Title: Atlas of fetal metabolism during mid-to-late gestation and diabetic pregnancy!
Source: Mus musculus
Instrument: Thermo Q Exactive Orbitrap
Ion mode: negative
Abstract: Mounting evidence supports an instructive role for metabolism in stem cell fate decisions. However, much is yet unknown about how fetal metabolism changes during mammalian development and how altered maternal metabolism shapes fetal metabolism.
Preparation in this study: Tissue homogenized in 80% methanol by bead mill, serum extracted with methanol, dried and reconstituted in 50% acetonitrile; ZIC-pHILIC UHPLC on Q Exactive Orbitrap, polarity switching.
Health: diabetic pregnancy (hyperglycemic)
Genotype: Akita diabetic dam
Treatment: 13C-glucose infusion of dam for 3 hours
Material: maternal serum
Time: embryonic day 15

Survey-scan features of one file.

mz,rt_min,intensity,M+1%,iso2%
103.0523,4.16,4.8e4,-,-
133.0296,4.16,4.6e4,-,-
329.0372,4.16,4.6e4,-,-
454.1474,4.16,4.4e4,-,-
160.0383,4.16,4.1e4,-,-
300.1435,4.16,3.7e4,-,-
377.1402,4.16,3.6e4,-,-
187.0115,4.16,3.3e4,-,-
221.0106,4.21,5.9e5,18,11
245.0764,4.21,5.0e5,11,-
336.0707,4.21,2.8e5,-,-
239.0385,4.21,2.1e5,-,-
224.0207,4.21,1.8e5,-,-
174.0390,4.21,7.7e4,-,-
342.0905,4.21,7.3e4,36,-
265.0427,4.21,6.9e4,-,-
338.0772,4.21,5.6e4,-,-
150.0212,4.21,3.9e4,-,-
437.0647,4.21,3.7e4,-,-
166.0295,4.21,3.4e4,-,-
92.0423,4.26,5.4e5,-,-
92.0563,4.26,5.1e5,-,-
103.0277,4.26,1.7e5,-,-
232.0859,4.26,1.5e5,-,-
103.0666,4.26,1.4e5,-,-
115.0188,4.26,1.3e5,-,-
92.0084,4.26,1.2e5,-,-
179.0543,4.26,1.0e5,-,-
92.0368,4.26,1.0e5,-,-
236.0924,4.26,9.9e4,-,-
103.0111,4.26,9.8e4,-,-
404.1289,4.26,8.9e4,-,-
410.1544,4.26,7.7e4,-,-
211.0070,4.26,6.6e4,-,-
341.0778,4.26,6.1e4,-,-
188.9845,4.26,6.1e4,-,-
225.0963,4.26,5.9e4,-,-
164.1265,4.26,5.3e4,-,-
166.0763,4.26,4.9e4,-,-
148.0597,4.26,4.2e4,-,-
210.0790,4.26,4.0e4,-,-
188.0548,4.26,4.0e4,-,-
135.0817,4.26,3.4e4,-,-
267.0584,4.26,3.1e4,-,-
350.1072,4.26,2.3e4,-,-
233.0822,4.32,5.7e5,18,44
92.0096,4.32,3.9e5,-,-
71.0122,4.32,2.4e5,-,-
263.0217,4.32,2.3e5,-,-
193.0604,4.32,1.6e5,-,-
337.0741,4.32,1.2e5,-,-
92.0384,4.32,1.1e5,-,-
339.0807,4.32,6.6e4,-,-
425.0942,4.32,5.6e4,-,-
279.1242,4.32,5.3e4,-,-
93.0160,4.32,4.6e4,-,-
157.0114,4.32,4.5e4,-,-
333.0918,4.32,4.2e4,-,-
359.1229,4.32,3.5e4,-,-
167.0522,4.32,3.3e4,-,-
175.0230,4.32,3.0e4,-,-
189.0749,4.32,2.6e4,-,-
92.0415,4.37,4.1e5,-,-
197.0301,4.37,1.3e5,-,-
236.0841,4.37,1.1e5,-,-
142.0854,4.37,9.0e4,-,-
187.0231,4.37,8.0e4,-,-
110.0341,4.37,7.5e4,-,-
192.9963,4.37,7.5e4,-,-
223.0378,4.37,6.9e4,-,-
269.9775,4.37,6.4e4,-,-
328.0434,4.37,6.4e4,-,-
237.0896,4.37,6.0e4,-,-
94.0484,4.37,5.6e4,-,-
238.0421,4.37,5.4e4,-,-
358.0525,4.37,5.2e4,-,-
413.1655,4.37,4.9e4,-,-
191.0694,4.37,4.7e4,-,-
244.0640,4.37,3.8e4,-,-
229.0815,4.37,2.7e4,-,-
199.0265,4.37,2.6e4,-,-
230.9847,4.37,2.0e4,-,-
135.0294,4.42,5.6e5,8,-
89.0265,4.42,5.0e5,-,-
250.0377,4.42,3.5e5,16,-
226.0818,4.42,3.4e5,10,-
170.9952,4.42,2.4e5,-,-
270.9741,4.42,2.4e5,-,-
188.0594,4.42,1.9e5,20,54
192.0660,4.42,1.5e5,-,-
287.9881,4.42,1.3e5,-,-
162.0212,4.42,1.0e5,-,-
115.0018,4.42,9.0e4,-,-
92.0274,4.42,6.5e4,-,-
172.0598,4.42,4.6e4,-,-
243.1222,4.42,4.4e4,-,-
202.0494,4.42,4.1e4,-,-
241.1008,4.42,3.8e4,-,-
162.0754,4.42,3.7e4,-,-
273.9840,4.42,3.7e4,-,-
158.0440,4.42,2.7e4,-,-
260.1277,4.42,2.4e4,-,-
288.9845,4.47,4.6e5,12,7
374.1548,4.47,1.4e5,31,-
279.0374,4.47,1.0e5,-,-
192.0318,4.47,1.0e5,-,-
182.8972,4.47,9.4e4,-,-
291.9946,4.47,9.2e4,-,-
140.0699,4.47,9.1e4,-,-
347.1092,4.47,8.8e4,-,-
182.9694,4.47,7.9e4,-,-
174.0754,4.47,7.7e4,-,-
170.0779,4.47,7.1e4,-,-
130.0644,4.47,6.9e4,-,-
78.9938,4.47,6.8e4,-,-
118.0493,4.47,6.5e4,-,-
238.0909,4.47,6.3e4,-,-
242.1018,4.47,6.1e4,-,-
376.1703,4.47,5.6e4,-,-
164.0335,4.47,3.8e4,-,-
281.0343,4.47,3.3e4,-,-
213.1116,4.47,2.9e4,-,-
167.0638,4.47,2.7e4,-,-
193.0700,4.52,4.9e5,-,-
172.9561,4.52,2.7e5,-,-
230.1130,4.52,1.6e5,-,-
90.0365,4.52,1.5e5,-,-
304.0509,4.52,1.2e5,-,-
159.0281,4.52,8.9e4,-,-
194.0441,4.52,8.2e4,-,-
205.0894,4.52,5.0e4,-,-
166.0600,4.52,4.9e4,-,-
155.0444,4.52,4.8e4,-,-
381.2010,4.52,4.3e4,-,-
343.0615,4.52,4.2e4,-,-
379.0544,4.52,4.2e4,-,-
235.0378,4.52,3.8e4,-,-
324.1645,4.52,3.4e4,-,-
224.0813,4.52,3.2e4,-,-
236.0583,4.52,3.1e4,-,-
145.0124,4.52,3.1e4,-,-
185.0551,4.52,2.8e4,-,-
127.0383,4.52,2.8e4,-,-
215.0910,4.52,2.7e4,-,-
386.1797,4.52,2.3e4,-,-
149.0541,4.52,2.2e4,-,-
197.0203,4.57,3.2e5,-,-
207.0758,4.57,2.1e5,-,-
130.0803,4.57,2.0e5,-,-
372.1027,4.57,1.1e5,-,-
184.0598,4.57,1.1e5,-,-
175.0165,4.57,9.3e4,-,-
151.0053,4.57,9.0e4,-,-
74.0231,4.57,8.1e4,-,-
220.0913,4.57,7.9e4,-,-
301.9989,4.57,7.4e4,-,-
217.0508,4.57,7.0e4,-,-
226.0737,4.57,6.7e4,-,-
161.0073,4.57,5.6e4,-,-
154.9455,4.57,5.1e4,-,-
220.1175,4.57,4.8e4,-,-
130.0734,4.57,4.5e4,-,-
122.0706,4.57,4.2e4,-,-
154.0604,4.57,4.2e4,-,-
286.0893,4.57,4.0e4,-,-
231.0971,4.57,4.0e4,-,-
276.0894,4.57,3.9e4,-,-
247.0921,4.57,3.8e4,-,-
94.9891,4.57,3.4e4,-,-
310.1280,4.57,3.4e4,-,-
182.9284,4.57,3.4e4,-,-
95.0033,4.57,3.0e4,-,-
283.1624,4.57,2.9e4,-,-
220.1453,4.57,2.5e4,-,-
217.0813,4.63,2.8e5,26,52
160.0961,4.63,2.8e5,9,-
202.1068,4.63,2.6e5,-,-
158.1168,4.63,2.2e5,14,-
264.1075,4.63,2.2e5,17,-
130.1245,4.63,2.1e5,-,-
149.0436,4.63,2.0e5,-,-
130.0906,4.63,1.7e5,-,-
130.0898,4.63,1.5e5,-,-
348.0894,4.63,1.1e5,-,-
270.1005,4.63,1.1e5,-,-
161.0437,4.63,1.1e5,-,-
144.9737,4.63,8.3e4,-,-
131.0825,4.63,7.7e4,-,-
130.0921,4.63,6.3e4,-,-
169.0159,4.63,6.0e4,-,-
291.0391,4.63,5.6e4,-,-
237.0899,4.63,4.8e4,-,-
184.0963,4.63,3.5e4,-,-
214.0685,4.63,3.1e4,-,-
253.0849,4.63,2.9e4,-,-
128.0492,4.63,2.9e4,-,-
113.0339,4.63,2.7e4,-,-
306.0563,4.68,3.0e5,13,-
130.0682,4.68,2.1e5,-,-
130.0806,4.68,1.9e5,-,-
308.0717,4.68,1.0e5,-,-
200.1025,4.68,7.2e4,-,-
150.0155,4.68,5.8e4,-,-
393.0701,4.68,4.5e4,-,-
131.0436,4.68,4.3e4,-,-
142.9943,4.68,3.7e4,-,-
130.1007,4.74,2.1e5,-,-
130.0816,4.74,1.6e5,-,-
181.0351,4.74,8.6e4,-,-
293.1090,4.74,5.4e4,-,-
313.1051,4.74,1.9e4,-,-
259.0670,4.79,7.2e4,-,-
280.0769,4.79,7.0e4,-,-
130.0958,4.79,6.1e4,-,-
213.0113,4.79,5.2e4,-,-
251.0305,4.79,5.2e4,-,-
176.0548,4.79,4.5e4,-,-
124.9831,4.79,4.3e4,-,-
444.1964,4.79,4.0e4,-,-
123.9869,4.79,3.9e4,-,-
260.1127,4.79,2.0e4,-,-
245.1127,4.79,1.8e4,-,-
273.0749,4.84,2.1e5,-,-
179.0655,4.84,9.6e4,-,-
300.1185,4.84,9.3e4,-,-
201.1115,4.84,8.4e4,-,-
183.0259,4.84,8.3e4,-,-
373.0901,4.84,6.9e4,-,-
341.1182,4.84,6.1e4,-,-
130.0753,4.84,5.8e4,-,-
130.1053,4.84,5.7e4,-,-
101.9791,4.84,5.1e4,-,-
236.0509,4.84,4.8e4,-,-
283.1319,4.84,4.2e4,-,-
328.0976,4.84,4.0e4,-,-
182.9795,4.84,3.5e4,-,-
134.0806,4.84,2.8e4,-,-
170.0442,4.84,2.7e4,-,-
424.0176,4.84,2.3e4,-,-
212.0582,4.84,2.1e4,-,-
357.9361,4.84,1.7e4,-,-
156.0114,4.89,1.9e5,-,-
310.0951,4.89,1.8e5,25,12
233.0199,4.89,6.6e4,-,-
157.0148,4.89,5.1e4,-,-
189.0863,4.89,3.6e4,-,-
339.9254,4.89,3.5e4,-,-
158.0181,4.89,2.9e4,-,-
232.0245,4.89,2.9e4,-,-
207.0243,4.89,2.7e4,-,-
253.0768,4.89,2.6e4,-,-
253.0486,4.89,2.3e4,-,-
209.0527,4.89,2.2e4,-,-
242.0504,4.89,2.2e4,-,-
169.0603,4.89,2.0e4,-,-
267.0721,4.95,1.3e5,-,-
278.1231,4.95,1.1e5,23,-
218.0443,4.95,8.7e4,-,-
190.0809,4.95,8.6e4,-,-
188.0346,4.95,8.3e4,-,-
131.0081,4.95,4.4e4,-,-
100.0387,4.95,3.9e4,-,-
182.9735,4.95,3.5e4,-,-
272.0488,4.95,3.3e4,-,-
127.0495,4.95,3.1e4,-,-
244.0307,4.95,2.9e4,-,-
284.1431,4.95,2.2e4,-,-
237.9489,4.95,1.9e4,-,-
114.0543,4.95,1.7e4,-,-
138.9858,4.95,1.7e4,-,-
188.0675,4.95,1.6e4,-,-
126.0179,5.00,3.1e5,10,6
235.9521,5.00,2.4e5,-,-
317.0989,5.00,1.6e5,13,-
115.0019,5.00,8.2e4,-,-
269.0401,5.00,8.1e4,-,-
209.0399,5.00,6.3e4,-,-
406.1962,5.00,6.0e4,-,-
153.0288,5.00,4.8e4,-,-
231.0219,5.00,4.0e4,-,-
275.0078,5.00,3.8e4,-,-
322.0072,5.00,3.6e4,-,-
82.0282,5.00,2.6e4,-,-
329.1014,5.00,2.0e4,-,-
85.0027,5.00,1.6e4,-,-
225.0630,5.05,4.0e5,12,-
320.1598,5.05,3.8e5,15,-
206.0443,5.05,1.9e5,11,-
216.0974,5.05,1.3e5,-,-
203.0659,5.05,1.3e5,-,-
288.0588,5.05,1.3e5,-,-
283.0768,5.05,9.3e4,-,-
266.0617,5.05,9.2e4,-,-
524.2484,5.05,8.1e4,-,-
279.0931,5.05,6.0e4,-,-
377.0460,5.05,5.1e4,-,-
265.0557,5.05,4.4e4,-,-
374.1136,5.05,3.3e4,-,-
137.0236,5.05,3.3e4,-,-
241.1067,5.05,3.0e4,-,-
313.9293,5.05,2.3e4,-,-
365.0680,5.05,2.3e4,-,-
189.0388,5.10,5.7e5,8,-
414.1683,5.10,2.5e5,21,-
429.1521,5.10,1.7e5,-,-
407.1703,5.10,1.3e5,-,-
284.0610,5.10,1.2e5,-,-
203.0908,5.10,6.6e4,-,-
176.0006,5.10,6.0e4,-,-
203.0509,5.10,5.8e4,-,-
285.0643,5.10,5.2e4,-,-
230.1020,5.10,5.1e4,-,-
241.0370,5.10,4.8e4,-,-
204.0785,5.10,4.6e4,-,-
139.0052,5.10,3.9e4,-,-
305.0687,5.10,3.9e4,-,-
182.0111,5.10,3.9e4,-,-
142.0644,5.10,3.7e4,-,-
373.0010,5.16,5.3e5,-,-
222.0684,5.16,4.6e5,-,-
425.1076,5.16,2.5e5,-,-
387.1156,5.16,1.8e5,-,-
298.9549,5.16,1.7e5,-,-
380.9867,5.16,1.5e5,-,-
284.0138,5.16,1.1e5,-,-
313.0695,5.16,1.0e5,-,-
225.0788,5.16,9.8e4,-,-
145.0601,5.16,8.6e4,-,-
130.0492,5.16,7.7e4,-,-
316.1150,5.16,7.3e4,-,-
116.0488,5.16,6.9e4,-,-
154.0492,5.16,5.9e4,-,-
254.0142,5.16,5.8e4,-,-
142.9903,5.16,5.7e4,-,-
89.0010,5.16,5.6e4,-,-
329.0641,5.16,5.0e4,-,-
134.0264,5.16,3.4e4,-,-
364.0958,5.16,1.9e4,-,-
223.0719,5.21,3.0e5,-,-
224.0752,5.21,2.9e5,-,-
421.1094,5.21,2.6e5,42,-
227.0854,5.21,2.4e5,-,-
344.0733,5.21,2.2e5,16,-
136.0386,5.21,2.2e5,-,-
389.0837,5.21,2.1e5,-,-
406.0888,5.21,1.1e5,-,-
346.0794,5.21,9.0e4,-,-
182.8986,5.21,8.5e4,-,-
423.1159,5.21,8.0e4,-,-
403.1103,5.21,7.7e4,-,-
132.1012,5.21,5.9e4,-,-
346.0890,5.21,5.8e4,-,-
199.0957,5.21,5.5e4,-,-
416.1419,5.21,5.4e4,-,-
347.0635,5.21,5.2e4,-,-
125.9891,5.21,5.1e4,-,-
315.0375,5.21,4.9e4,-,-
203.0731,5.21,4.0e4,-,-
389.0475,5.21,3.4e4,-,-
459.1727,5.21,3.2e4,-,-
362.9900,5.21,2.5e4,-,-
94.9912,5.21,2.5e4,-,-
118.9024,5.21,1.6e4,-,-
126.9033,5.26,4.0e5,-,-
80.9726,5.26,2.2e5,-,-
347.0165,5.26,2.1e5,-,-
102.0180,5.26,1.9e5,-,-
199.0702,5.26,1.7e5,-,-
137.0339,5.26,1.1e5,-,-
182.9538,5.26,9.7e4,-,-
124.9740,5.26,8.8e4,-,-
336.0772,5.26,8.2e4,-,-
124.9850,5.26,7.2e4,-,-
162.9562,5.26,6.7e4,-,-
716.2033,5.26,5.9e4,-,-
157.0601,5.26,4.5e4,-,-
184.9337,5.26,4.5e4,-,-
272.9710,5.26,4.4e4,-,-
182.9507,5.26,4.1e4,-,-
427.1292,5.26,3.9e4,-,-
184.9509,5.26,3.8e4,-,-
569.1613,5.26,3.4e4,-,-
180.0318,5.26,3.1e4,-,-
106.9791,5.26,2.8e4,-,-
365.1335,5.26,2.8e4,-,-
393.0792,5.26,2.6e4,-,-
122.0231,5.26,2.3e4,-,-
162.0544,5.26,1.8e4,-,-
112.0387,5.26,1.7e4,-,-
547.0600,5.31,1.8e5,13,-
199.0754,5.31,1.7e5,-,-
259.1287,5.31,1.7e5,14,-
403.0116,5.31,1.5e5,-,-
187.0594,5.31,1.1e5,-,-
199.0565,5.31,1.1e5,-,-
121.0489,5.31,6.8e4,-,-
536.1250,5.31,6.3e4,-,-
399.1899,5.31,5.5e4,-,-
326.9486,5.31,5.4e4,-,-
429.0078,5.31,5.1e4,-,-
